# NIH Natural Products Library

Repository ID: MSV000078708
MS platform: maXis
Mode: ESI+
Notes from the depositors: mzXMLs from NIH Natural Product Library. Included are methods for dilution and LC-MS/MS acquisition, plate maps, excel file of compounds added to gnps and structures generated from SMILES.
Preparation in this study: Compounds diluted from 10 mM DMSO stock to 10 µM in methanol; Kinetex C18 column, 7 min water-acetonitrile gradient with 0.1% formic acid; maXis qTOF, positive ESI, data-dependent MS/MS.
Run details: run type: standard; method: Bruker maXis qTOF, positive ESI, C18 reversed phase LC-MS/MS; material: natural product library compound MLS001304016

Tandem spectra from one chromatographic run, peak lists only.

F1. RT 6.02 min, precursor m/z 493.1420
419.186 [100] | 357.149 [98] | 404.853 [74] | 382.181 [70] | 113.051 [69] | 175.153 [61] | 371.172 [61] | 256.013 [60] | 390.852 [60] | 156.076 [56] | 167.131 [55] | 405.145 [55] | 447.766 [55] | 408.208 [52] | 109.098 [51] | 253.044 [51] | 405.175 [51] | 142.060 [50]

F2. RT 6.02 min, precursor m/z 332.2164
240.274 [100] | 156.094 [44] | 119.082 [37] | 237.919 [33] | 107.084 [30] | 261.829 [5]

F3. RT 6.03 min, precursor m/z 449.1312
351.140 [100] | 419.188 [100] | 403.209 [98] | 398.245 [92] | 215.082 [88] | 316.791 [88] | 264.136 [81] | 435.989 [81] | 365.147 [76] | 171.065 [75] | 199.095 [75] | 402.151 [75] | 367.165 [73] | 371.288 [73] | 390.195 [73] | 292.023 [71] | 384.227 [71] | 152.996 [68]

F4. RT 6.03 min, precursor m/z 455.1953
121.102 [100] | 410.370 [60] | 201.163 [59] | 147.119 [59] | 123.116 [58] | 215.181 [55] | 409.349 [55] | 157.110 [53] | 205.134 [53] | 309.252 [52] | 371.159 [52] | 144.095 [52] | 214.172 [48] | 171.125 [45] | 163.887 [45] | 177.091 [44] | 433.151 [40] | 135.112 [38]

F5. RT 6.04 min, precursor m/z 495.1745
493.305 [100] | 357.147 [64] | 135.116 [58] | 107.088 [57] | 133.097 [55] | 203.178 [54] | 401.168 [43] | 410.362 [42] | 117.075 [41] | 129.074 [39] | 173.151 [39] | 199.148 [39] | 123.125 [38] | 179.110 [38] | 167.139 [36] | 291.021 [36] | 246.149 [35] | 202.169 [34]

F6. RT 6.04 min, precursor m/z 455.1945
135.117 [100] | 243.213 [76] | 149.134 [64] | 159.121 [59] | 133.101 [57] | 201.165 [55] | 145.099 [52] | 371.164 [47] | 269.236 [45] | 213.163 [41] | 184.125 [40] | 122.109 [39] | 390.278 [38] | 107.089 [38] | 182.105 [36] | 254.842 [36] | 136.123 [35] | 137.135 [35]

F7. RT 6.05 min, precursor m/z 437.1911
203.179 [100] | 123.110 [85] | 163.113 [62] | 279.199 [57] | 157.106 [56] | 186.132 [56] | 215.180 [53] | 271.199 [53] | 201.171 [51] | 202.169 [50] | 211.121 [50] | 107.148 [50] | 117.073 [50] | 392.337 [50] | 133.114 [49] | 371.196 [49] | 216.179 [48] | 217.199 [48]

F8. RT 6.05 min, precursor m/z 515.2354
371.171 [100] | 143.015 [85] | 189.046 [29] | 254.953 [27] | 399.174 [27] | 161.041 [26] | 306.904 [26] | 201.160 [25] | 343.123 [24] | 490.012 [24] | 187.152 [23] | 185.134 [23] | 164.119 [22] | 203.172 [22] | 233.202 [22] | 257.103 [21] | 290.094 [21] | 115.027 [20]

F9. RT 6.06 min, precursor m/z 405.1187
225.098 [100] | 184.139 [91] | 254.760 [89] | 181.070 [87] | 242.840 [83] | 195.112 [72] | 246.011 [70] | 402.494 [70] | 135.078 [69] | 153.040 [67] | 283.264 [63] | 130.080 [56] | 259.137 [56] | 389.170 [54] | 262.025 [52] | 403.309 [46] | 178.836 [33] | 179.227 [31]

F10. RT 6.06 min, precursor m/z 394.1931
107.969 [100] | 133.105 [59] | 369.124 [57] | 171.031 [52] | 252.981 [52] | 309.168 [51] | 270.122 [49] | 96.883 [8] | 286.974 [8] | 388.891 [8]

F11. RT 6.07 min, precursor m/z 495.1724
493.315 [100] | 171.114 [77] | 147.132 [73] | 181.126 [69] | 205.117 [69] | 238.050 [64] | 173.130 [63] | 370.134 [63] | 148.126 [61] | 256.016 [60] | 291.017 [60] | 302.007 [59] | 357.162 [59] | 460.792 [57] | 123.120 [54] | 384.136 [54] | 153.099 [53] | 273.228 [53]

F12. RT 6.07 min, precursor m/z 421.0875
146.984 [100] | 221.058 [57] | 322.148 [46] | 321.145 [35] | 405.165 [35] | 234.103 [28] | 140.991 [28] | 325.126 [27] | 320.325 [26] | 328.184 [26] | 324.868 [25] | 132.007 [23] | 137.093 [22] | 158.964 [22] | 147.188 [21] | 203.050 [20] | 419.198 [19] | 224.949 [16]

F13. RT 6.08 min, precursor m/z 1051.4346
537.389 [100] | 538.394 [58] | 706.331 [20] | 129.051 [18] | 169.097 [18] | 212.812 [16] | 128.947 [16] | 512.112 [15] | 748.698 [15] | 548.409 [14] | 371.141 [14] | 422.219 [13] | 721.278 [13] | 539.394 [13] | 635.101 [13] | 645.410 [13] | 502.336 [13] | 114.991 [12]

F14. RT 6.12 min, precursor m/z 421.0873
221.059 [100] | 146.984 [51] | 384.921 [51] | 165.007 [50] | 342.198 [48] | 236.059 [46] | 292.156 [46] | 369.154 [46] | 322.141 [44] | 336.223 [44] | 119.080 [41] | 321.177 [41] | 419.231 [40] | 419.186 [36] | 121.102 [35] | 321.146 [35] | 149.022 [32] | 277.134 [31]

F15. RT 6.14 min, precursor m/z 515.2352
143.019 [100] | 286.950 [63] | 128.081 [55] | 324.331 [53] | 104.999 [52] | 187.048 [47] | 298.084 [45] | 393.149 [45] | 259.159 [41] | 389.181 [39] | 433.988 [39] | 268.988 [38] | 274.951 [38] | 249.089 [36] | 493.123 [35] | 190.126 [33] | 454.118 [33] | 115.027 [32]

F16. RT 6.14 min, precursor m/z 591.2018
371.155 [100] | 542.636 [95] | 286.165 [84] | 323.185 [84] | 366.144 [82] | 402.845 [77] | 150.093 [72] | 291.228 [56] | 365.143 [56] | 407.930 [56] | 583.408 [54] | 352.988 [51] | 355.243 [51] | 431.355 [51] | 539.215 [47] | 557.860 [46] | 156.943 [44] | 561.137 [42]

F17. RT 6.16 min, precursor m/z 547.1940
507.286 [100] | 256.985 [85] | 545.621 [85] | 383.135 [81] | 442.760 [81] | 457.169 [71] | 540.802 [71] | 154.972 [69] | 371.154 [67] | 299.182 [62] | 452.521 [62] | 545.333 [62] | 269.971 [60] | 238.939 [58] | 399.115 [58] | 202.990 [50] | 518.265 [50] | 544.149 [23]

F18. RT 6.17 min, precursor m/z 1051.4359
537.390 [100] | 538.395 [56] | 539.396 [18] | 377.171 [14] | 500.767 [14] | 371.154 [13] | 349.828 [13] | 464.921 [13] | 608.149 [12] | 720.364 [12] | 879.995 [12] | 537.244 [12] | 867.347 [12] | 805.430 [11] | 537.691 [10] | 572.042 [10] | 679.359 [10] | 709.727 [10]

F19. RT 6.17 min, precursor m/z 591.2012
393.872 [100] | 528.468 [98] | 565.634 [87] | 365.120 [81] | 413.177 [81] | 368.891 [77] | 311.893 [74] | 549.128 [74] | 410.229 [72] | 460.806 [68] | 371.166 [66] | 589.283 [66] | 291.231 [62] | 373.169 [60] | 250.168 [55] | 514.385 [51] | 547.450 [51] | 463.150 [47]

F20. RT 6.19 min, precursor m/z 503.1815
218.074 [100] | 247.045 [94] | 301.699 [94] | 417.135 [84] | 175.147 [82] | 231.080 [82] | 404.292 [82] | 252.996 [80] | 178.056 [78] | 437.149 [78] | 478.580 [78] | 401.177 [74] | 430.161 [73] | 384.183 [71] | 168.028 [69] | 419.144 [69] | 188.016 [67] | 348.110 [67]

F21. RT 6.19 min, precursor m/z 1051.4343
537.390 [100] | 538.399 [42] | 539.389 [21] | 134.999 [9] | 243.936 [8] | 129.056 [8] | 216.783 [8] | 776.591 [7] | 613.130 [7] | 524.764 [7] | 389.676 [7] | 453.889 [7] | 931.295 [7] | 753.231 [6] | 371.165 [6] | 295.065 [6] | 673.442 [6] | 789.982 [6]

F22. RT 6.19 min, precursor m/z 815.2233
301.102 [100] | 359.230 [85] | 731.335 [79] | 540.403 [73] | 703.700 [70] | 211.132 [64] | 563.080 [64] | 213.010 [63] | 716.018 [63] | 201.168 [61] | 635.317 [61] | 548.218 [58] | 537.399 [57] | 372.158 [55] | 243.120 [54] | 690.840 [52] | 253.094 [49] | 371.172 [49]

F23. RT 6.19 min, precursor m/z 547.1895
266.175 [100] | 485.068 [91] | 411.685 [64] | 134.937 [62] | 545.514 [56] | 256.953 [55] | 491.318 [55] | 399.166 [52] | 311.218 [47] | 487.235 [47] | 467.378 [45] | 297.099 [36] | 419.169 [36] | 452.089 [26]

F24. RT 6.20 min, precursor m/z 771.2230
200.100 [100] | 147.043 [83] | 286.229 [75] | 729.550 [68] | 135.008 [67] | 226.956 [58] | 250.184 [58] | 298.978 [58] | 371.167 [58] | 678.342 [58] | 301.136 [54] | 680.074 [54] | 537.402 [52] | 641.301 [52] | 375.229 [51] | 378.072 [51] | 421.144 [51] | 509.022 [51]

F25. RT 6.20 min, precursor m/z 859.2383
349.284 [100] | 356.857 [95] | 157.157 [89] | 243.943 [75] | 537.389 [75] | 411.112 [74] | 347.282 [69] | 577.319 [69] | 226.956 [66] | 357.136 [66] | 370.885 [66] | 237.112 [64] | 374.162 [64] | 110.844 [62] | 204.135 [62] | 371.169 [57] | 399.184 [57] | 163.961 [56]

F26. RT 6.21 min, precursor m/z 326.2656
186.225 [100] | 187.219 [57] | 237.158 [57] | 105.071 [54] | 260.021 [54] | 203.881 [51] | 324.355 [38] | 149.926 [37] | 204.097 [37] | 269.268 [29]

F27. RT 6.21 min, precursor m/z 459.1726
358.129 [100] | 259.992 [88] | 457.291 [81] | 157.104 [76] | 359.301 [76] | 133.077 [66] | 255.214 [66] | 372.160 [66] | 371.153 [64] | 387.232 [62] | 176.149 [59] | 371.180 [57] | 374.161 [57] | 376.170 [52] | 435.419 [52] | 375.950 [48] | 397.466 [41] | 378.098 [33]

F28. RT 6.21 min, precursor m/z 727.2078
243.116 [100] | 399.162 [91] | 302.152 [80] | 214.109 [77] | 478.536 [70] | 202.092 [68] | 263.244 [68] | 547.724 [66] | 641.342 [66] | 464.298 [65] | 233.162 [62] | 133.103 [61] | 184.095 [59] | 717.651 [59] | 171.062 [58] | 519.107 [57] | 211.094 [54] | 262.095 [54]

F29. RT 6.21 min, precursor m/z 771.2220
419.244 [100] | 508.281 [96] | 189.054 [94] | 387.138 [90] | 403.156 [84] | 633.316 [84] | 301.144 [82] | 442.298 [82] | 254.134 [80] | 422.329 [80] | 685.362 [80] | 287.139 [78] | 337.128 [78] | 175.956 [76] | 737.197 [76] | 422.284 [74] | 564.299 [74] | 687.396 [74]

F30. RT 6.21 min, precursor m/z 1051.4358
537.390 [100] | 538.394 [32] | 539.400 [11] | 399.130 [5] | 503.911 [5] | 369.230 [5] | 532.143 [4] | 135.015 [4] | 371.088 [4] | 494.325 [4] | 641.245 [4] | 727.491 [4] | 383.130 [4] | 492.958 [4] | 537.546 [4] | 539.293 [4] | 149.087 [4] | 536.874 [4]

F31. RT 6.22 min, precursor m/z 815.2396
537.393 [100] | 538.399 [28] | 744.988 [24] | 371.164 [21] | 430.417 [21] | 733.349 [20] | 727.448 [19] | 287.135 [18] | 347.215 [18] | 419.222 [18] | 233.093 [17] | 341.211 [17] | 577.270 [17] | 268.964 [17] | 349.184 [17] | 687.255 [15] | 534.814 [15] | 152.978 [14]

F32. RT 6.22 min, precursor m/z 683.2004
597.326 [100] | 391.182 [75] | 597.626 [72] | 155.071 [71] | 331.162 [71] | 595.417 [71] | 129.982 [68] | 372.411 [65] | 362.167 [62] | 145.066 [61] | 613.322 [61] | 173.080 [59] | 228.133 [59] | 389.299 [59] | 506.439 [59] | 329.180 [58] | 466.053 [58] | 394.009 [56]

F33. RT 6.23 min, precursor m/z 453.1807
145.100 [100] | 201.163 [80] | 175.147 [74] | 187.148 [74] | 121.101 [57] | 159.117 [54] | 119.086 [52] | 109.101 [44] | 107.084 [44] | 133.102 [42] | 215.178 [41] | 135.118 [40] | 105.071 [39] | 161.130 [37] | 173.132 [36] | 147.117 [33] | 202.164 [30] | 149.132 [25]

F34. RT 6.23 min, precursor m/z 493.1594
131.083 [100] | 190.128 [94] | 401.165 [83] | 201.160 [79] | 213.158 [74] | 473.205 [68] | 150.136 [66] | 227.830 [66] | 304.256 [66] | 163.151 [64] | 189.168 [64] | 352.098 [64] | 371.299 [64] | 407.343 [64] | 147.111 [62] | 356.301 [62] | 187.152 [60] | 203.177 [60]

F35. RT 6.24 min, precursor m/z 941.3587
471.346 [100] | 249.183 [83] | 203.180 [70] | 425.337 [49] | 407.328 [46] | 472.349 [31] | 435.323 [29] | 175.149 [29] | 189.165 [25] | 389.318 [25] | 408.332 [24] | 453.335 [24] | 426.342 [22] | 177.164 [22] | 204.180 [20] | 201.159 [19] | 221.179 [18] | 187.149 [17]

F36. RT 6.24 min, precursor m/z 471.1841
147.116 [100] | 119.086 [97] | 187.149 [81] | 203.178 [62] | 121.096 [57] | 201.164 [44] | 109.101 [41] | 390.191 [41] | 396.336 [40] | 165.089 [39] | 133.105 [37] | 139.177 [37] | 171.108 [37] | 203.209 [37] | 103.057 [37] | 135.078 [37] | 144.989 [36] | 105.068 [35]

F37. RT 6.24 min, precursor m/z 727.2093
642.337 [100] | 327.247 [99] | 214.119 [93] | 287.169 [88] | 331.167 [85] | 132.882 [78] | 147.120 [75] | 717.499 [70] | 197.132 [69] | 255.198 [69] | 419.231 [69] | 615.404 [67] | 288.289 [66] | 391.199 [66] | 437.815 [66] | 453.105 [66] | 528.349 [63] | 171.057 [61]

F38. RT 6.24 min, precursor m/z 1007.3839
537.390 [100] | 538.393 [45] | 539.399 [21] | 537.292 [8] | 364.226 [7] | 523.584 [7] | 515.293 [7] | 329.249 [6] | 405.169 [6] | 420.013 [6] | 534.336 [6] | 537.326 [6] | 965.458 [6] | 707.559 [6] | 385.155 [5] | 613.293 [5] | 371.161 [5] | 527.517 [5]

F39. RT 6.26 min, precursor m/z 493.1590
240.995 [100] | 411.027 [88] | 189.166 [84] | 365.154 [71] | 145.097 [68] | 197.012 [68] | 421.165 [61] | 457.207 [59] | 118.839 [58] | 140.078 [57] | 175.151 [57] | 275.741 [57] | 217.155 [54] | 243.117 [54] | 402.142 [52] | 338.098 [51] | 419.182 [49] | 435.332 [49]

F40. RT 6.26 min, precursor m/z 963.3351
493.328 [100] | 494.332 [18] | 511.335 [14] | 503.970 [12] | 371.155 [12] | 417.859 [11] | 874.201 [10] | 499.579 [10] | 512.328 [10] | 493.043 [9] | 495.336 [9] | 214.964 [9] | 221.014 [9] | 433.118 [9] | 493.978 [9] | 493.268 [8] | 308.881 [8] | 506.556 [8]

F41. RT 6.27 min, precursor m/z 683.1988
597.319 [100] | 419.170 [67] | 248.220 [66] | 587.419 [66] | 679.465 [66] | 372.159 [65] | 435.214 [61] | 134.064 [60] | 227.127 [59] | 630.556 [59] | 401.201 [55] | 156.079 [51] | 214.104 [51] | 219.086 [51] | 651.711 [51] | 113.025 [49] | 301.143 [49] | 443.053 [49]

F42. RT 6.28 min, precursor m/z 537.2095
493.324 [100] | 494.335 [52] | 137.009 [30] | 534.811 [30] | 392.984 [29] | 315.100 [28] | 259.095 [27] | 369.135 [27] | 383.147 [27] | 495.233 [26] | 371.148 [26] | 264.971 [25] | 419.186 [25] | 365.162 [24] | 261.178 [23] | 296.708 [23] | 369.204 [23] | 511.342 [22]

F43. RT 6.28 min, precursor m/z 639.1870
371.163 [100] | 287.151 [90] | 553.293 [89] | 169.087 [83] | 375.197 [83] | 215.092 [74] | 172.063 [72] | 243.123 [69] | 230.104 [67] | 301.146 [67] | 349.166 [67] | 152.074 [66] | 155.066 [66] | 185.077 [65] | 452.224 [65] | 111.039 [64] | 279.062 [62] | 199.095 [61]

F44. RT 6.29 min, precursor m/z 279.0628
149.024 [100] | 121.028 [16] | 150.027 [16] | 167.031 [9] | 123.039 [5] | 122.041 [5] | 148.988 [4] | 171.967 [4] | 114.848 [4] | 141.891 [4] | 149.871 [4] | 140.845 [4] | 151.954 [4] | 189.038 [4] | 141.064 [3] | 149.116 [3] | 135.119 [3] | 150.117 [3]

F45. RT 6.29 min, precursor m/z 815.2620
537.392 [100] | 538.396 [51] | 539.401 [16] | 398.741 [6] | 371.160 [6] | 269.984 [5] | 289.894 [5] | 433.052 [5] | 266.045 [5] | 278.730 [4] | 387.127 [4] | 522.073 [4] | 301.136 [4] | 386.665 [4] | 107.961 [4] | 142.959 [4] | 508.861 [4] | 557.949 [4]

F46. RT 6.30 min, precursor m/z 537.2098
420.177 [100] | 133.990 [92] | 146.058 [90] | 271.235 [90] | 244.938 [86] | 336.051 [86] | 351.128 [86] | 194.073 [84] | 297.988 [78] | 261.101 [76] | 134.034 [72] | 213.222 [70] | 514.132 [70] | 475.290 [66] | 526.923 [66] | 262.118 [64] | 419.765 [64] | 534.295 [64]

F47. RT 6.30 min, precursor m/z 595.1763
375.201 [100] | 509.268 [85] | 155.066 [81] | 331.179 [78] | 232.103 [67] | 127.019 [56] | 230.131 [55] | 136.172 [54] | 200.104 [51] | 183.060 [48] | 318.120 [47] | 591.328 [47] | 319.232 [46] | 216.991 [44] | 120.964 [43] | 171.066 [43] | 245.091 [42] | 469.265 [42]

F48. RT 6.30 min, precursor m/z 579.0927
301.141 [100] | 302.146 [39] | 248.891 [13] | 577.347 [13] | 372.191 [12] | 373.146 [11] | 252.990 [10] | 283.100 [10] | 311.980 [10] | 269.938 [10] | 348.233 [9] | 195.092 [9] | 409.793 [9] | 438.836 [9] | 164.918 [9] | 241.954 [9] | 294.231 [9] | 358.879 [9]

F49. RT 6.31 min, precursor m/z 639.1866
488.545 [100] | 288.156 [96] | 361.213 [88] | 184.109 [83] | 214.111 [81] | 329.169 [76] | 361.187 [74] | 637.215 [72] | 381.967 [71] | 215.086 [69] | 391.315 [69] | 406.211 [69] | 306.123 [67] | 371.149 [67] | 432.178 [65] | 571.342 [65] | 538.106 [62] | 457.074 [60]

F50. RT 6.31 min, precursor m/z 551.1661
465.241 [100] | 171.061 [97] | 466.239 [75] | 491.303 [62] | 287.144 [56] | 479.377 [53] | 516.780 [52] | 281.111 [51] | 469.554 [46] | 329.245 [43] | 359.354 [42] | 200.102 [41] | 298.156 [41] | 383.127 [41] | 182.049 [40] | 426.207 [39] | 408.195 [38] | 443.212 [38]

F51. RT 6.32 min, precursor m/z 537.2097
494.328 [100] | 496.331 [51] | 372.849 [46] | 360.328 [43] | 213.193 [42] | 380.059 [42] | 467.274 [41] | 416.829 [41] | 137.004 [40] | 340.296 [38] | 493.333 [38] | 534.326 [37] | 511.359 [36] | 129.987 [35] | 500.348 [34] | 369.210 [31] | 497.361 [31] | 270.926 [30]

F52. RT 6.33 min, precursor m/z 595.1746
200.096 [100] | 215.088 [100] | 302.156 [100] | 375.194 [98] | 156.026 [96] | 139.074 [94] | 141.048 [94] | 155.068 [94] | 250.045 [92] | 156.083 [88] | 296.303 [88] | 555.300 [84] | 360.808 [82] | 411.172 [82] | 243.122 [80] | 128.952 [76] | 432.256 [76] | 127.036 [73]

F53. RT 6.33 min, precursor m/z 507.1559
421.219 [100] | 371.163 [79] | 505.342 [56] | 142.066 [46] | 188.067 [42] | 275.199 [41] | 155.075 [40] | 200.860 [36] | 382.188 [36] | 355.081 [34] | 370.957 [33] | 127.038 [32] | 294.897 [32] | 305.149 [31] | 222.784 [27] | 381.236 [27] | 281.765 [26] | 384.144 [26]

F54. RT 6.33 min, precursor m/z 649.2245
327.139 [100] | 201.185 [86] | 481.271 [75] | 566.125 [75] | 641.527 [75] | 609.562 [74] | 331.129 [67] | 372.158 [67] | 537.390 [65] | 481.152 [61] | 442.370 [60] | 559.407 [58] | 583.321 [58] | 592.412 [51] | 253.877 [49] | 327.849 [47] | 427.745 [47] | 434.153 [47]

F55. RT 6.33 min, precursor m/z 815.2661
537.392 [100] | 538.395 [54] | 539.395 [18] | 538.439 [14] | 371.160 [13] | 388.121 [12] | 515.820 [11] | 540.389 [10] | 500.784 [9] | 199.104 [9] | 299.112 [8] | 401.164 [8] | 524.859 [8] | 682.895 [8] | 147.993 [8] | 301.150 [8] | 334.888 [8] | 767.328 [8]

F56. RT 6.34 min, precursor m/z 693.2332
158.963 [100] | 215.124 [98] | 691.330 [98] | 645.288 [90] | 330.163 [88] | 537.404 [83] | 634.359 [71] | 689.474 [71] | 253.186 [62] | 240.902 [56] | 371.161 [56] | 569.132 [56] | 330.879 [54] | 525.265 [54] | 579.304 [54] | 301.146 [52] | 424.864 [46] | 404.820 [33]

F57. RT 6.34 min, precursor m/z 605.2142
371.168 [100] | 437.236 [73] | 538.410 [72] | 244.857 [68] | 292.142 [53] | 135.115 [52] | 387.118 [51] | 122.100 [49] | 332.841 [49] | 372.165 [48] | 413.059 [48] | 232.127 [46] | 453.210 [46] | 603.416 [44] | 301.136 [43] | 477.827 [43] | 537.391 [43] | 403.380 [41]

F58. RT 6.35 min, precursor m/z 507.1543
371.173 [100] | 381.186 [71] | 171.063 [59] | 219.056 [57] | 243.124 [56] | 420.204 [46] | 489.566 [46] | 199.098 [45] | 222.012 [45] | 437.231 [45] | 127.034 [44] | 186.080 [44] | 405.309 [42] | 133.065 [40] | 233.999 [39] | 287.147 [39] | 414.662 [39] | 218.038 [39]

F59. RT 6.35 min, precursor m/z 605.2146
374.870 [100] | 437.252 [88] | 325.859 [80] | 289.169 [78] | 419.193 [73] | 157.099 [63] | 321.944 [63] | 571.403 [58] | 576.763 [58] | 258.102 [56] | 438.243 [56] | 508.294 [54] | 538.387 [54] | 603.303 [54] | 294.217 [53] | 311.871 [53] | 415.765 [53] | 518.264 [53]

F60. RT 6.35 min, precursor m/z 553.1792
551.354 [100] | 186.085 [27] | 142.062 [17] | 425.221 [16] | 551.419 [15] | 271.151 [14] | 489.319 [14] | 551.143 [14] | 274.222 [13] | 187.059 [13] | 316.694 [13] | 494.336 [13] | 259.114 [12] | 523.114 [12] | 134.999 [11] | 141.059 [11] | 227.118 [11] | 372.169 [11]

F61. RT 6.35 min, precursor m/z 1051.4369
537.393 [100] | 538.397 [30] | 539.394 [12] | 537.079 [5] | 540.394 [4] | 449.768 [4] | 371.166 [4] | 417.923 [4] | 504.188 [4] | 524.180 [4] | 705.415 [4] | 369.200 [4] | 425.936 [4] | 515.892 [3] | 537.182 [3] | 196.987 [3] | 454.936 [3] | 226.948 [3]

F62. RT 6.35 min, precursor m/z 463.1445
419.170 [100] | 377.192 [97] | 437.198 [85] | 386.305 [72] | 188.065 [71] | 385.285 [71] | 207.048 [67] | 275.710 [64] | 258.998 [62] | 317.992 [62] | 105.066 [60] | 155.065 [59] | 337.162 [58] | 384.452 [58] | 205.054 [56] | 298.012 [55] | 460.348 [55] | 165.040 [53]

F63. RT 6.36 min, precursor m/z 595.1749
158.973 [100] | 301.136 [88] | 385.170 [80] | 125.995 [76] | 509.244 [74] | 315.180 [68] | 371.144 [68] | 412.254 [68] | 382.865 [67] | 250.123 [65] | 123.937 [62] | 188.065 [62] | 585.298 [62] | 184.890 [59] | 331.176 [59] | 374.188 [59] | 155.877 [56] | 443.249 [56]

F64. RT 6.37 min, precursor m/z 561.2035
216.900 [100] | 239.237 [89] | 220.925 [81] | 168.033 [79] | 362.182 [79] | 373.768 [79] | 444.142 [75] | 559.393 [73] | 394.207 [71] | 196.030 [70] | 390.969 [70] | 165.988 [68] | 226.042 [68] | 395.231 [68] | 371.156 [67] | 226.950 [64] | 516.304 [60] | 372.146 [59]

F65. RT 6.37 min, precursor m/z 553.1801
551.348 [100] | 313.167 [30] | 304.148 [29] | 156.078 [28] | 213.109 [23] | 550.615 [22] | 257.831 [22] | 473.339 [22] | 551.255 [22] | 287.166 [21] | 155.070 [20] | 344.159 [20] | 371.149 [20] | 301.762 [19] | 314.389 [18] | 312.951 [18] | 493.336 [17] | 448.254 [16]

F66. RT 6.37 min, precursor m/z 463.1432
281.200 [100] | 227.133 [73] | 265.016 [73] | 217.102 [71] | 194.026 [67] | 243.125 [63] | 202.092 [62] | 259.136 [62] | 158.021 [60] | 301.202 [60] | 192.985 [59] | 137.060 [58] | 145.961 [55] | 149.131 [53] | 199.096 [52] | 240.977 [49] | 111.039 [48] | 127.036 [48]

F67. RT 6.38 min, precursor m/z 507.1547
157.065 [100] | 218.056 [96] | 375.055 [96] | 229.129 [94] | 366.196 [91] | 156.982 [87] | 419.175 [87] | 422.216 [87] | 391.174 [85] | 112.050 [75] | 300.960 [75] | 309.034 [75] | 381.100 [75] | 437.302 [75] | 465.177 [75] | 133.068 [74] | 165.012 [72] | 353.081 [72]

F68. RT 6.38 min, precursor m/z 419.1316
391.142 [100] | 100.930 [98] | 319.655 [98] | 321.134 [95] | 343.233 [93] | 376.312 [93] | 293.166 [88] | 375.317 [88] | 294.125 [85] | 305.180 [83] | 333.171 [80] | 187.860 [63] | 417.264 [44] | 412.865 [37] | 343.679 [34]

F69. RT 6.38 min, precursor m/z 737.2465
346.215 [100] | 222.098 [77] | 433.221 [74] | 158.958 [71] | 271.159 [66] | 700.229 [63] | 539.394 [61] | 697.299 [61] | 227.115 [60] | 289.731 [58] | 300.877 [56] | 367.763 [56] | 387.135 [56] | 531.239 [56] | 537.390 [53] | 585.158 [53] | 704.523 [52] | 265.957 [48]

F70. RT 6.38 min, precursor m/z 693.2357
371.162 [100] | 226.951 [48] | 125.094 [44] | 262.073 [43] | 463.286 [41] | 349.161 [40] | 109.064 [39] | 635.201 [39] | 511.873 [38] | 97.102 [37] | 537.396 [37] | 343.140 [33] | 691.079 [33] | 389.204 [32] | 447.226 [32] | 501.363 [31] | 539.616 [31] | 614.352 [31]

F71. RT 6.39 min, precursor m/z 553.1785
551.357 [100] | 483.137 [49] | 107.973 [48] | 527.198 [47] | 111.052 [43] | 218.930 [39] | 181.993 [36] | 233.066 [36] | 493.331 [36] | 235.112 [35] | 315.192 [35] | 129.985 [33] | 387.143 [33] | 425.210 [33] | 365.143 [32] | 136.098 [30] | 296.335 [30] | 551.121 [28]

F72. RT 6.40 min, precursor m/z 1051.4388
537.395 [100] | 538.399 [59] | 539.398 [20] | 435.753 [5] | 827.484 [5] | 528.080 [5] | 538.689 [5] | 541.395 [5] | 271.970 [4] | 311.134 [4] | 719.325 [4] | 441.170 [4] | 537.612 [4] | 567.259 [4] | 369.224 [4] | 462.876 [4] | 511.248 [4] | 459.730 [4]

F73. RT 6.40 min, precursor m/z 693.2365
371.165 [100] | 385.187 [73] | 588.714 [73] | 604.860 [71] | 185.896 [68] | 389.170 [68] | 625.379 [67] | 128.954 [64] | 629.103 [64] | 291.955 [62] | 331.231 [62] | 511.118 [62] | 501.891 [58] | 326.809 [56] | 132.988 [55] | 353.130 [55] | 339.153 [52] | 420.247 [52]

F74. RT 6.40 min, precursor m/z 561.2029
97.096 [100] | 311.075 [96] | 390.105 [96] | 494.229 [94] | 396.460 [89] | 353.808 [77] | 370.207 [75] | 140.963 [72] | 220.940 [72] | 366.822 [70] | 221.124 [68] | 371.169 [62] | 554.059 [62] | 559.404 [62] | 411.169 [60] | 205.034 [58] | 515.315 [58] | 352.118 [55]
